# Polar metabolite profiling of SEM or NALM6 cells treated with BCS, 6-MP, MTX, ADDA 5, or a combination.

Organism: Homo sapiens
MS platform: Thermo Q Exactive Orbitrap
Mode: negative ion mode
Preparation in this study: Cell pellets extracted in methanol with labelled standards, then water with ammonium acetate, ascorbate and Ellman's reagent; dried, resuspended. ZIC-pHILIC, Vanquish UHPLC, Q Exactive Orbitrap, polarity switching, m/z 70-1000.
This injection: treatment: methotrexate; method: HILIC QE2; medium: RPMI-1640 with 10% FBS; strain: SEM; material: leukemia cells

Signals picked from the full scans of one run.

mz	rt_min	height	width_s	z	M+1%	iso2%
228.161	2.26	9.4e5	8	1	13	-
129.094	2.26	6.2e5	12	-	-	-
135.031	2.26	3.2e5	16	-	-	-
91.022	2.26	2.6e5	13	-	-	-
231.975	2.26	2.5e5	4	-	-	-
295.898	2.26	2.2e5	9	-	-	-
359.171	2.26	2.0e5	9	-	-	-
413.064	2.26	1.7e5	6	1	25	-
83.025	2.31	2.7e6	15	-	-	-
132.058	2.31	1.5e6	18	1	8	-
91.030	2.31	1.3e6	15	-	-	-
107.037	2.31	1.3e6	6	-	-	-
148.053	2.31	1.3e6	10	-	-	-
136.053	2.31	1.2e6	19	-	-	-
122.037	2.31	1.1e6	6	-	-	-
121.053	2.31	1.1e6	6	-	-	-
120.058	2.31	1.0e6	12	-	-	-
134.037	2.31	9.9e5	18	-	-	-
124.053	2.31	9.4e5	7	-	-	-
130.042	2.31	8.6e5	16	-	-	-
163.064	2.31	8.4e5	16	-	-	-
133.053	2.31	8.4e5	12	-	-	-
145.053	2.31	7.7e5	18	-	-	-
92.025	2.31	7.6e5	15	-	-	-
110.037	2.31	7.3e5	15	-	-	-
123.058	2.31	7.2e5	24	-	-	-
82.041	2.31	7.1e5	10	-	-	-
95.025	2.31	7.1e5	7	-	-	-
131.038	2.31	6.8e5	19	-	-	-
98.025	2.31	6.7e5	7	-	-	-
118.043	2.31	6.5e5	16	-	-	-
150.068	2.31	6.1e5	12	-	-	-
125.037	2.31	6.0e5	6	-	-	-
111.021	2.31	5.8e5	6	-	-	-
157.053	2.31	5.7e5	18	-	-	-
147.069	2.31	5.0e5	6	-	-	-
175.063	2.31	5.0e5	18	-	-	-
171.069	2.31	4.8e5	19	-	-	-
107.026	2.31	4.7e5	9	-	-	-
85.004	2.31	4.4e5	13	-	-	-
162.068	2.31	4.3e5	18	-	-	-
97.041	2.31	4.3e5	9	-	-	-
152.048	2.31	4.2e5	6	-	-	-
113.037	2.31	4.2e5	6	-	-	-
108.021	2.31	4.2e5	6	-	-	-
82.030	2.31	4.0e5	15	-	-	-
123.021	2.31	4.0e5	6	-	-	-
164.048	2.31	3.9e5	6	-	-	-
86.025	2.31	3.9e5	15	-	-	-
161.048	2.31	3.7e5	6	-	-	-
96.009	2.31	3.7e5	7	-	-	-
110.026	2.31	3.7e5	15	-	-	-
159.069	2.31	3.7e5	16	-	-	-
166.063	2.31	3.6e5	6	-	-	-
138.032	2.31	3.5e5	6	-	-	-
177.079	2.31	3.5e5	18	-	-	-
111.058	2.31	3.5e5	15	-	-	-
187.063	2.31	3.5e5	6	-	-	-
178.063	2.31	3.3e5	6	-	-	-
105.047	2.31	3.2e5	15	-	-	-
74.025	2.31	3.2e5	13	-	-	-
116.027	2.31	3.1e5	18	-	-	-
160.053	2.31	3.1e5	18	-	-	-
120.022	2.31	3.1e5	19	-	-	-
150.032	2.31	3.1e5	6	-	-	-
146.037	2.31	3.0e5	18	-	-	-
144.058	2.31	3.0e5	18	-	-	-
189.079	2.31	3.0e5	18	-	-	-
75.009	2.31	2.9e5	13	-	-	-
114.021	2.31	2.9e5	9	-	-	-
140.048	2.31	2.9e5	6	-	-	-
139.053	2.31	2.9e5	7	-	-	-
191.058	2.31	2.6e5	6	-	-	-
138.069	2.31	2.5e5	16	-	-	-
135.069	2.31	2.4e5	6	-	-	-
173.048	2.31	2.4e5	6	-	-	-
108.058	2.31	2.4e5	10	-	-	-
127.053	2.31	2.3e5	6	-	-	-
135.021	2.31	2.3e5	6	-	-	-
146.074	2.31	2.3e5	18	-	-	-
126.032	2.31	2.3e5	6	-	-	-
153.032	2.31	2.2e5	22	-	-	-
186.079	2.31	2.1e5	25	-	-	-
96.057	2.31	2.1e5	13	-	-	-
151.064	2.31	2.1e5	6	-	-	-
141.032	2.31	2.1e5	6	-	-	-
190.074	2.31	2.1e5	9	-	-	-
193.074	2.31	2.0e5	6	-	-	-
174.068	2.31	2.0e5	6	-	-	-
201.079	2.31	1.9e5	6	-	-	-
205.074	2.31	1.9e5	6	-	-	-
137.047	2.31	1.8e5	6	-	-	-
126.021	2.31	1.8e5	16	-	-	-
112.042	2.31	1.8e5	10	-	-	-
173.084	2.31	1.8e5	16	-	-	-
176.047	2.31	1.7e5	6	-	-	-
198.079	2.31	1.7e5	16	-	-	-
93.009	2.31	1.7e5	9	-	-	-
100.004	2.31	1.7e5	6	-	-	-
222.982	2.33	1.4e6	4	-	-	-
150.003	2.33	9.8e5	6	-	-	-
153.024	2.33	7.6e5	6	-	-	-
171.104	2.33	6.5e5	10	-	-	-
81.046	2.33	6.0e5	15	-	-	-
646.987	2.33	5.6e5	3	1	23	-
163.053	2.33	4.0e5	12	-	-	-
458.067	2.33	3.7e5	6	1	17	-
527.034	2.33	3.4e5	6	1	22	-
446.971	2.33	3.2e5	3	-	-	-
312.055	2.33	2.6e5	9	-	-	-
547.077	2.33	2.6e5	3	-	-	-
213.974	2.33	2.5e5	6	-	-	-
241.085	2.33	2.4e5	3	-	-	-
175.026	2.33	2.0e5	16	-	-	-
255.114	2.33	1.8e5	4	-	-	-
277.083	2.33	1.7e5	3	-	-	-
255.060	2.35	2.1e5	6	-	-	-
193.008	2.36	2.5e6	4	-	-	-
161.037	2.36	2.1e6	9	-	-	-
199.976	2.36	1.1e6	4	-	-	-
279.992	2.36	6.8e5	3	1	12	-
503.981	2.36	4.2e5	4	1	24	-
129.057	2.36	3.3e5	4	-	-	-
236.003	2.38	1.8e6	4	1	8	-
277.029	2.38	1.2e6	4	1	13	7
560.993	2.38	6.6e5	3	1	26	-
192.013	2.38	1.2e6	9	-	-	-
133.042	2.38	1.1e6	4	-	-	-
115.078	2.38	1.0e6	6	-	-	-
334.051	2.38	7.2e5	4	1	15	-
126.997	2.38	6.3e5	9	-	-	-
206.005	2.38	4.4e5	9	-	-	-
214.146	2.38	3.6e5	4	-	-	-
260.050	2.38	2.3e5	7	1	21	-
128.994	2.38	1.9e5	9	-	-	-
157.088	2.38	1.8e5	15	-	-	-
518.051	2.40	1.5e6	7	-	-	-
476.114	2.40	3.9e5	6	-	-	-
394.965	2.43	1.9e6	4	1	14	8
306.985	2.43	1.9e6	4	1	11	9
380.010	2.43	1.6e6	4	-	-	-
151.053	2.43	1.5e6	7	1	8	-
257.981	2.43	1.2e6	3	1	15	10
274.003	2.43	9.3e5	4	1	13	-
171.069	2.43	7.0e5	6	-	-	-
141.984	2.43	6.9e5	9	-	-	-
117.047	2.43	6.8e5	9	-	-	-
119.026	2.43	5.6e5	6	-	-	-
242.013	2.43	5.1e5	4	1	13	-
150.040	2.43	3.4e5	21	-	-	-
210.042	2.43	3.4e5	6	-	-	-
176.036	2.43	3.1e5	9	-	-	-
335.017	2.43	2.9e5	4	-	-	-
870.591	2.43	2.8e5	7	1	52	-
172.064	2.43	2.8e5	6	-	-	-
258.008	2.43	2.8e5	4	-	-	-
332.006	2.43	2.6e5	4	-	-	-
201.079	2.43	2.5e5	4	-	-	-
173.084	2.43	2.5e5	6	-	-	-
349.009	2.43	2.3e5	4	-	-	-
108.066	2.43	2.3e5	6	-	-	-
347.034	2.43	2.2e5	4	-	-	-
167.047	2.43	2.1e5	7	-	-	-
172.053	2.43	2.1e5	6	-	-	-
134.050	2.43	1.9e5	6	-	-	-
200.059	2.43	1.9e5	4	-	-	-
228.089	2.43	1.8e5	3	-	-	-
225.090	2.43	1.8e5	3	-	-	-
143.981	2.43	1.7e5	7	-	-	-
364.987	2.43	1.7e5	3	-	-	-
276.987	2.43	1.7e5	4	-	-	-
820.574	2.45	8.3e5	6	1	48	-
766.544	2.45	5.5e5	6	1	40	-
661.057	2.45	5.3e5	8	1	34	14
497.093	2.45	5.0e5	10	1	28	-
519.055	2.45	3.9e5	7	-	-	-
846.592	2.45	3.9e5	7	1	50	-
278.013	2.45	3.9e5	7	1	14	-
763.565	2.45	2.8e5	6	-	-	-
166.055	2.45	2.5e5	15	-	-	-
259.034	2.45	2.4e5	6	-	-	-
818.559	2.45	1.8e5	4	-	-	-
516.985	2.45	1.7e5	8	-	-	-
226.018	2.53	2.5e6	3	-	-	-
151.052	2.53	1.5e6	13	-	-	-
133.042	2.53	1.4e6	15	-	-	-
147.058	2.53	8.5e5	16	1	8	-
515.981	2.53	8.2e5	3	-	-	-
136.055	2.53	6.5e5	6	-	-	-
661.057	2.53	6.3e5	3	-	-	-
172.992	2.53	5.5e5	9	-	-	-
591.159	2.53	5.4e5	7	1	25	-
203.003	2.53	3.9e5	6	-	-	-
337.991	2.53	3.7e5	3	1	19	-
290.990	2.53	3.5e5	7	-	-	-
242.013	2.53	3.4e5	3	-	-	-
274.002	2.53	3.3e5	3	-	-	-
620.042	2.53	3.0e5	8	1	27	4
183.996	2.53	3.0e5	12	-	-	-
547.964	2.53	2.9e5	4	-	-	-
503.981	2.53	2.4e5	3	-	-	-
646.987	2.53	2.3e5	7	1	29	-
662.982	2.53	2.1e5	3	1	25	-
336.977	2.53	1.9e5	3	-	-	-
119.063	2.53	1.7e5	18	-	-	-
135.068	2.53	1.7e5	7	-	-	-
475.110	2.55	1.7e6	3	1	23	6
222.982	2.55	1.4e6	3	-	-	-
157.984	2.55	1.4e6	10	-	-	-
161.037	2.55	1.4e6	9	-	-	-
107.062	2.55	1.3e6	7	-	-	-
125.989	2.55	7.2e5	9	-	-	-
199.976	2.55	6.4e5	9	-	-	-
135.053	2.55	6.2e5	9	-	-	-
105.047	2.55	5.7e5	13	-	-	-
167.047	2.55	3.6e5	12	-	-	-
135.016	2.55	3.3e5	10	-	-	-
137.064	2.55	2.6e5	19	-	-	-
156.990	2.55	2.2e5	9	-	-	-
192.068	2.55	1.7e5	22	-	-	-
94.981	2.63	2.0e6	21	-	-	-
461.041	2.63	6.3e5	10	1	27	-
91.022	2.63	6.2e5	9	-	-	-
238.055	2.63	6.1e5	7	-	-	-
122.026	2.63	4.0e5	25	-	-	-
122.046	2.63	3.5e5	15	-	-	-
135.099	2.63	3.3e5	7	-	-	-
112.042	2.63	3.3e5	10	-	-	-
94.030	2.63	3.1e5	12	-	-	-
106.018	2.63	3.1e5	10	-	-	-
89.024	2.63	2.9e5	30	-	-	-
134.050	2.63	2.6e5	10	-	-	-
101.061	2.63	2.3e5	24	-	-	-
129.057	2.63	2.0e5	12	-	-	-
76.970	2.63	2.0e5	21	-	-	-
117.021	2.63	2.0e5	21	-	-	-
93.046	2.63	2.0e5	13	-	-	-
105.020	2.65	2.9e5	30	-	-	-
95.025	2.68	4.8e5	22	-	-	-
98.025	2.68	4.4e5	25	-	-	-
111.021	2.68	3.0e5	25	-	-	-
147.031	2.68	2.8e5	22	-	-	-
96.009	2.68	2.5e5	19	-	-	-
75.009	2.68	2.5e5	30	-	-	-
113.037	2.68	2.0e5	16	-	-	-
426.955	2.68	2.0e5	15	1	7	-
210.024	2.68	1.8e5	19	-	-	-
83.014	2.75	2.5e5	13	-	-	-
135.052	2.75	1.7e5	6	-	-	-
136.042	2.78	7.3e5	45	-	-	-
135.063	2.78	2.2e5	9	-	-	-
128.010	2.78	2.0e5	13	-	-	-
170.002	2.80	2.7e6	16	1	7	33
364.061	2.80	2.5e6	22	1	16	4
121.001	2.80	2.4e6	10	-	-	-
138.021	2.80	2.2e6	47	1	6	-
164.990	2.80	1.6e6	19	1	7	-
413.942	2.80	1.1e6	9	1	19	15
147.021	2.80	8.5e5	19	-	-	-
122.008	2.80	7.2e5	9	-	-	-
490.881	2.80	6.9e5	8	-	-	-
126.013	2.80	6.8e5	15	-	-	-
161.990	2.80	5.2e5	16	-	-	-
247.072	2.80	4.6e5	11	1	13	-
136.995	2.80	4.4e5	10	-	-	-
272.050	2.80	4.1e5	4	1	12	-
261.937	2.80	3.6e5	15	-	-	-
310.003	2.80	3.6e5	15	1	14	-
407.001	2.80	3.4e5	9	-	-	-
219.078	2.80	3.0e5	24	-	-	-
410.960	2.80	2.3e5	9	1	20	2
548.061	2.80	2.3e5	15	-	-	-
200.003	2.80	2.0e5	9	-	-	-
118.031	2.80	1.9e5	15	-	-	-
266.013	2.80	1.8e5	13	-	-	-
552.092	2.80	1.8e5	16	-	-	-
848.606	2.80	1.7e5	10	-	-	-
577.089	2.80	1.7e5	9	1	19	-
522.082	2.80	1.7e5	15	1	38	-
150.003	2.83	1.6e6	18	1	7	-
223.986	2.83	2.3e5	10	-	-	-
169.993	2.85	2.6e6	25	-	-	-
170.010	2.85	6.0e5	9	-	-	-
144.031	2.85	2.5e5	10	-	-	-
84.009	2.85	2.0e5	15	-	-	-
222.982	2.88	2.7e6	9	-	-	-
446.971	2.88	1.2e6	9	1	17	-
397.947	2.88	1.1e6	8	-	-	-
220.019	2.88	2.9e5	9	-	-	-
222.982	2.93	1.5e6	3	1	9	-
121.031	2.95	6.0e5	15	-	-	-
132.058	2.98	1.1e6	10	-	-	-
134.037	2.98	1.0e6	6	-	-	-
122.037	2.98	7.2e5	7	-	-	-
133.053	2.98	6.9e5	7	-	-	-
120.058	2.98	6.6e5	61	-	-	-
119.026	2.98	6.4e5	6	-	-	-
131.038	2.98	6.1e5	19	-	-	-
118.043	2.98	5.3e5	25	-	-	-
164.048	2.98	4.6e5	6	-	-	-
120.022	2.98	4.3e5	7	-	-	-
147.069	2.98	4.2e5	6	-	-	-
123.021	2.98	4.0e5	6	-	-	-
175.063	2.98	4.0e5	7	-	-	-
90.010	2.98	4.0e5	9	-	-	-
353.049	2.98	3.8e5	12	-	-	-
160.053	2.98	3.5e5	6	-	-	-
152.048	2.98	3.4e5	6	-	-	-
173.048	2.98	3.3e5	6	-	-	-
177.079	2.98	3.2e5	7	-	-	-
76.988	2.98	3.1e5	6	-	-	-
150.032	2.98	3.1e5	6	-	-	-
135.021	2.98	3.0e5	6	-	-	-
257.981	2.98	3.0e5	3	-	-	-
146.037	2.98	2.9e5	7	-	-	-
161.048	2.98	2.9e5	6	-	-	-
191.058	2.98	2.8e5	6	-	-	-
116.027	2.98	2.8e5	24	-	-	-
179.058	2.98	2.8e5	6	-	-	-
178.063	2.98	2.6e5	4	-	-	-
166.063	2.98	2.4e5	6	-	-	-
140.048	2.98	2.4e5	4	-	-	-
138.069	2.98	2.4e5	9	-	-	-
138.032	2.98	2.3e5	7	-	-	-
181.063	2.98	2.3e5	42	-	-	-
167.047	2.98	2.2e5	6	-	-	-
218.069	2.98	2.1e5	4	-	-	-
174.068	2.98	2.1e5	6	-	-	-
201.079	2.98	2.0e5	6	-	-	-
180.043	2.98	2.0e5	4	-	-	-
205.074	2.98	2.0e5	4	-	-	-
214.074	2.98	1.8e5	6	-	-	-
108.021	2.98	1.8e5	24	-	-	-
193.074	2.98	1.8e5	4	-	-	-
186.079	2.98	1.7e5	36	-	-	-
135.069	2.98	1.7e5	6	-	-	-
222.982	3.02	2.4e6	4	1	9	-
237.052	3.02	5.5e5	5	-	-	-
220.019	3.02	2.2e5	3	-	-	-
366.970	3.07	2.1e6	3	-	-	-
339.029	3.07	1.1e6	7	1	14	4
446.971	3.07	1.0e6	3	-	-	-
237.052	3.07	5.6e5	3	-	-	-
322.980	3.07	5.1e5	3	1	13	9
442.932	3.07	4.6e5	3	1	14	15
407.002	3.07	3.8e5	3	1	17	4
398.951	3.07	3.3e5	3	-	-	-
220.019	3.07	3.1e5	3	-	-	-
399.943	3.07	2.8e5	3	-	-	-
533.992	3.07	2.7e5	7	1	20	-
265.029	3.07	2.6e5	4	-	-	-
512.062	3.07	2.2e5	6	1	25	-
278.013	3.07	1.7e5	10	-	-	-
563.020	3.07	1.7e5	8	-	-	-
299.041	3.07	1.7e5	12	1	23	-
80.965	3.10	2.6e6	10	-	-	-
121.031	3.10	1.4e6	12	-	-	-
111.010	3.10	6.3e5	16	-	-	-
107.037	3.10	5.5e5	12	-	-	-
92.025	3.10	4.9e5	10	-	-	-
98.025	3.10	4.2e5	12	-	-	-
81.046	3.10	4.1e5	43	-	-	-
87.009	3.10	3.2e5	24	-	-	-
85.004	3.10	3.1e5	12	-	-	-
99.020	3.10	3.0e5	10	-	-	-
107.026	3.10	2.6e5	10	-	-	-
99.009	3.10	2.5e5	42	-	-	-
90.010	3.10	2.5e5	9	-	-	-
96.009	3.10	2.3e5	12	-	-	-
100.040	3.10	2.2e5	19	-	-	-
82.041	3.12	3.5e5	10	-	-	-
159.069	3.12	3.0e5	36	-	-	-
74.025	3.12	2.3e5	12	-	-	-
490.881	3.14	1.1e6	7	1	22	23
222.982	3.15	3.1e6	3	1	8	-
397.947	3.15	2.4e6	4	-	-	-
150.003	3.15	1.5e6	15	-	-	-
122.008	3.15	5.5e5	15	-	-	-
564.003	3.15	3.9e5	4	1	26	-
192.031	3.15	2.7e5	12	-	-	-
209.057	3.15	2.7e5	13	-	-	-
151.995	3.15	2.1e5	19	-	-	-
108.005	3.15	1.8e5	19	-	-	-
219.042	3.15	1.8e5	10	-	-	-
222.982	3.20	2.7e6	3	1	8	-
378.988	3.20	1.5e6	3	1	18	3
129.021	3.20	9.2e5	12	-	-	-
396.998	3.20	5.0e5	6	-	-	-
340.014	3.20	4.3e5	3	1	12	-
228.951	3.20	3.2e5	10	-	-	-
220.019	3.20	2.8e5	4	-	-	-
186.958	3.20	2.8e5	7	-	-	-
202.036	3.20	2.6e5	9	-	-	-
490.881	3.30	9.8e5	4	1	18	21
397.947	3.30	7.4e5	6	1	19	14
287.997	3.30	3.6e5	7	1	18	-
260.993	3.30	3.3e5	4	-	-	-
442.932	3.30	2.8e5	4	-	-	-
545.044	3.30	2.3e5	4	1	20	-
340.014	3.30	2.0e5	4	-	-	-
